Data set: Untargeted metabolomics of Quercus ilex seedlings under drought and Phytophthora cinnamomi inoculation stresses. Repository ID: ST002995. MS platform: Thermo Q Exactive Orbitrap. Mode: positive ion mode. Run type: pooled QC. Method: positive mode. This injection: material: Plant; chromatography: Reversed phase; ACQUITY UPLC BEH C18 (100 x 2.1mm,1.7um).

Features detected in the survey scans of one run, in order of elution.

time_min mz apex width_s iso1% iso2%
5.24 445.2039 9.1e5 4 - -
5.24 233.1169 8.6e5 4 - -
5.26 153.1271 6.8e6 4 - -
5.26 501.1934 5.8e6 7 27 -
5.26 317.1379 4.3e6 4 - -
5.26 505.2031 2.7e6 6 22 -
5.26 197.0808 2.2e6 4 - -
5.26 496.2379 1.7e6 7 27 -
5.26 375.1620 1.5e6 4 - -
5.26 369.1305 9.7e5 3 - -
5.27 347.1484 4.3e6 3 22 -
5.27 209.1144 4.0e6 3 - -
5.27 182.1900 2.9e6 3 - -
5.27 399.1408 1.4e6 3 - -
5.28 275.0909 4.9e6 3 16 -
5.28 223.0936 4.4e6 3 - -
5.28 487.1779 4.1e6 4 - -
5.28 465.1362 1.6e6 4 - -
5.28 581.2197 1.5e6 4 - -
5.28 583.2142 1.5e6 10 31 -
5.28 571.1987 1.4e6 2 - -
5.28 489.2303 1.3e6 5 - -
5.28 172.9781 1.3e6 20 - -
5.28 153.0336 9.0e5 166 - -
5.30 179.1064 7.6e6 3 - -
5.30 214.1434 2.2e6 3 - -
5.30 611.4481 1.4e6 2 - -
5.30 393.2268 1.4e6 3 - -
5.30 463.2161 1.2e6 5 - -
5.30 235.0727 1.1e6 3 - -
5.30 523.3458 1.1e6 4 - -
5.30 313.0954 1.1e6 3 - -
5.30 161.0958 9.9e5 4 - -
5.30 475.1203 9.9e5 3 - -
5.30 256.1902 8.7e5 3 - -
5.31 473.1777 4.1e6 3 - -
5.31 383.1307 2.9e6 3 - -
5.31 227.1637 2.7e6 6 16 -
5.31 331.1534 2.3e6 6 21 -
5.31 451.1955 2.1e6 3 - -
